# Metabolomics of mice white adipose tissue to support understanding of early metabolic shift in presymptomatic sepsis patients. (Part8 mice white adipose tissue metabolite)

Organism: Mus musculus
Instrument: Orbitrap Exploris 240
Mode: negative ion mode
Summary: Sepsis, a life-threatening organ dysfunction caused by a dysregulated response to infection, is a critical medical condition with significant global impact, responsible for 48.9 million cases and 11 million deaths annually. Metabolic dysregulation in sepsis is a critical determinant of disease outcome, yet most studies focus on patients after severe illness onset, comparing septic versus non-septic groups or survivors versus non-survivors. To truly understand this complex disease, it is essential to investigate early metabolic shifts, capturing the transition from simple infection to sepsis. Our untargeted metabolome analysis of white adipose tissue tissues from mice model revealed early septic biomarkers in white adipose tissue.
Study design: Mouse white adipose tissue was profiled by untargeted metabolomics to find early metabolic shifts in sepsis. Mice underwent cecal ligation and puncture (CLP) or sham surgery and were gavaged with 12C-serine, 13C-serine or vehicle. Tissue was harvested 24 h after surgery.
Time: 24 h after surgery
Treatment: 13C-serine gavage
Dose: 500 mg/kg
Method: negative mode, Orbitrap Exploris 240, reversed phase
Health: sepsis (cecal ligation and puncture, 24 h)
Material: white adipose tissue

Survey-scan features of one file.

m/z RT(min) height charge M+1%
135.031 4.29 1.2e6 1 7
125.873 4.34 1.1e6 - -
137.036 4.38 3.9e5 1 7
68.996 4.41 5.7e5 - -
116.928 4.45 1.7e5 - -
125.873 4.47 1.3e6 - -
132.868 4.52 4.5e5 - -
134.865 4.52 3.7e5 - -
237.934 4.52 1.8e5 - -
248.925 4.56 1.9e5 - -
151.026 4.57 1.2e6 1 7
243.062 4.61 1.6e6 1 11
357.055 4.61 1.3e6 1 15
367.927 4.61 8.3e5 1 11
377.956 4.61 7.7e5 1 16
387.985 4.61 6.4e5 1 18
279.039 4.61 4.8e5 - -
289.068 4.61 2.6e5 - -
306.058 4.61 2.4e5 - -
125.873 4.66 1.4e6 - -
207.837 4.66 5.2e5 - -
205.840 4.66 5.2e5 - -
161.850 4.66 2.0e5 - -
163.847 4.66 1.9e5 - -
68.996 4.73 5.6e5 - -
132.868 4.73 4.9e5 - -
155.874 4.73 3.5e5 - -
102.949 4.73 3.2e5 - -
157.872 4.73 2.3e5 - -
229.874 4.74 2.9e5 - -
126.881 4.74 2.1e5 - -
134.865 4.80 3.7e5 - -
102.949 4.80 3.0e5 - -
337.044 4.81 1.2e6 1 12
125.873 4.89 1.4e6 - -
209.834 4.92 1.9e5 - -
102.949 4.96 3.4e5 - -
476.093 5.00 1.7e5 - -
68.996 5.01 6.0e5 - -
267.074 5.06 4.1e6 1 12
381.066 5.06 1.0e6 - -
325.108 5.06 5.9e5 - -
391.938 5.06 5.6e5 1 14
411.996 5.06 4.3e5 - -
401.967 5.06 3.6e5 1 19
330.069 5.06 2.6e5 - -
413.004 5.06 2.4e5 - -
360.071 5.07 2.8e5 - -
219.863 5.12 1.8e5 - -
102.949 5.16 3.4e5 - -
100.934 5.25 2.4e5 - -
221.842 5.27 1.8e5 - -
215.869 5.28 1.7e6 - -
125.873 5.28 1.4e6 - -
217.866 5.28 1.1e6 - -
205.840 5.28 6.3e5 - -
161.850 5.28 2.3e5 - -
129.936 5.28 1.8e5 - -
127.870 5.30 9.2e5 1 3
207.837 5.30 5.8e5 - -
163.847 5.30 2.4e5 - -
209.834 5.30 2.2e5 - -
283.068 5.34 8.5e5 1 12
68.996 5.40 5.4e5 - -
219.845 5.40 2.6e5 - -
239.903 5.40 1.7e5 - -
336.859 5.46 3.5e5 - -
180.900 5.46 3.1e5 - -
307.856 5.46 1.9e5 - -
211.918 5.48 3.0e5 - -
326.830 5.48 1.9e5 - -
167.928 5.48 1.7e5 - -
221.947 5.49 3.9e5 1 5
136.910 5.49 2.2e5 - -
180.973 5.49 1.8e5 - -
102.949 5.51 3.5e5 - -
112.040 5.51 3.0e5 - -
385.032 5.51 3.0e5 - -
68.996 5.52 1.4e6 - -
475.983 5.52 5.9e5 1 34
273.055 5.52 5.8e5 - -
296.987 5.52 2.3e5 - -
263.026 5.52 2.2e5 - -
315.049 5.52 1.8e5 - -
444.168 5.53 7.1e6 1 35
490.174 5.53 4.4e6 1 23
172.122 5.53 4.0e6 1 8
617.298 5.53 3.6e6 1 31
231.932 5.53 2.6e6 - -
187.942 5.53 2.2e6 - -
744.421 5.53 1.8e6 - -
318.052 5.53 1.7e6 1 12
308.024 5.53 1.4e6 1 11
129.019 5.53 1.2e6 - -
571.292 5.53 1.2e6 1 42
461.220 5.53 9.3e5 1 20
434.140 5.53 8.5e5 - -
435.147 5.53 8.4e5 - -
297.995 5.53 7.3e5 1 12
400.178 5.53 6.1e5 1 23
607.269 5.53 5.5e5 - -
359.055 5.53 5.3e5 1 17
616.291 5.53 5.1e5 - -
685.285 5.53 4.5e5 1 31
442.173 5.53 4.2e5 1 26
513.163 5.53 3.8e5 1 24
232.931 5.53 2.9e5 - -
528.189 5.53 2.8e5 - -
488.179 5.53 2.6e5 - -
154.089 5.53 2.6e5 - -
326.060 5.53 2.5e5 1 16
447.177 5.53 2.2e5 - -
436.135 5.53 2.2e5 - -
437.143 5.53 2.1e5 - -
171.116 5.53 2.1e5 - -
603.107 5.53 2.1e5 1 50
615.304 5.53 2.0e5 - -
188.941 5.53 2.0e5 1 18
240.109 5.53 1.7e5 - -
634.288 5.53 1.7e5 - -
443.162 5.54 8.4e5 - -
489.167 5.54 4.8e5 - -
241.083 5.54 2.0e5 - -
355.076 5.54 1.9e5 - -
386.040 5.54 1.8e5 1 10
321.001 5.54 1.7e5 - -
317.044 5.55 2.9e6 - -
307.016 5.55 6.9e5 - -
363.050 5.55 3.4e5 - -
316.038 5.55 2.1e5 - -
309.013 5.55 1.9e5 - -
436.118 5.56 3.3e5 - -
160.842 5.57 5.5e5 - -
308.994 5.57 4.0e5 - -
126.881 5.57 3.7e5 - -
310.003 5.57 1.8e5 - -
164.836 5.57 1.8e5 - -
206.973 5.58 9.9e5 - -
178.978 5.58 8.1e5 1 4
225.897 5.62 1.8e6 - -
227.894 5.62 5.9e5 - -
207.931 5.62 3.4e5 - -
209.834 5.62 1.9e5 - -
188.986 5.64 2.4e5 - -
239.903 5.64 1.9e5 - -
221.842 5.67 1.9e5 - -
219.845 5.71 2.8e5 - -
215.869 5.72 1.6e6 1 2
125.873 5.72 1.4e6 - -
127.870 5.72 9.3e5 - -
207.837 5.72 5.4e5 - -
205.840 5.72 5.3e5 - -
161.850 5.72 2.2e5 - -
163.847 5.73 2.2e5 - -
197.902 5.76 2.6e5 - -
306.992 5.79 9.5e5 - -
271.015 5.79 5.8e5 - -
342.968 5.79 4.0e5 1 21
218.103 5.80 3.1e6 1 10
68.996 5.80 7.4e5 - -
102.949 5.80 3.3e5 - -
308.988 5.80 2.8e5 - -
332.096 5.80 2.5e5 - -
317.020 5.80 2.4e5 - -
125.873 5.86 1.4e6 1 3
219.863 5.86 1.8e5 - -
330.955 5.94 1.4e6 1 11
320.927 5.94 1.2e6 1 12
68.996 5.94 8.5e5 - -
340.984 5.94 7.9e5 1 13
180.900 5.94 5.0e5 - -
436.013 5.94 4.3e5 - -
170.871 5.94 4.1e5 - -
310.898 5.94 2.9e5 - -
312.895 5.94 2.5e5 - -
327.005 5.94 1.7e5 - -
316.976 5.94 1.7e5 - -
446.042 5.94 1.7e5 - -
102.949 5.95 3.3e5 - -
172.868 5.95 2.7e5 - -
172.991 5.96 1.1e6 1 7
212.002 6.11 4.3e5 1 7
229.874 6.11 2.9e5 - -
68.996 6.16 8.1e5 - -
126.881 6.20 3.3e5 - -
128.878 6.20 2.2e5 - -
187.861 6.20 2.1e5 - -
68.996 6.22 8.4e5 - -
170.833 6.22 1.7e5 - -
162.839 6.23 5.7e5 - -
100.934 6.27 5.9e5 - -
148.879 6.27 1.7e5 - -
301.914 6.31 7.7e5 1 12
311.943 6.31 6.2e5 1 15
291.885 6.31 4.0e5 - -
293.883 6.31 2.7e5 - -
282.989 6.31 1.7e5 - -
229.156 6.33 2.2e5 - -
68.996 6.38 8.4e5 - -
135.902 6.44 1.6e6 1 1
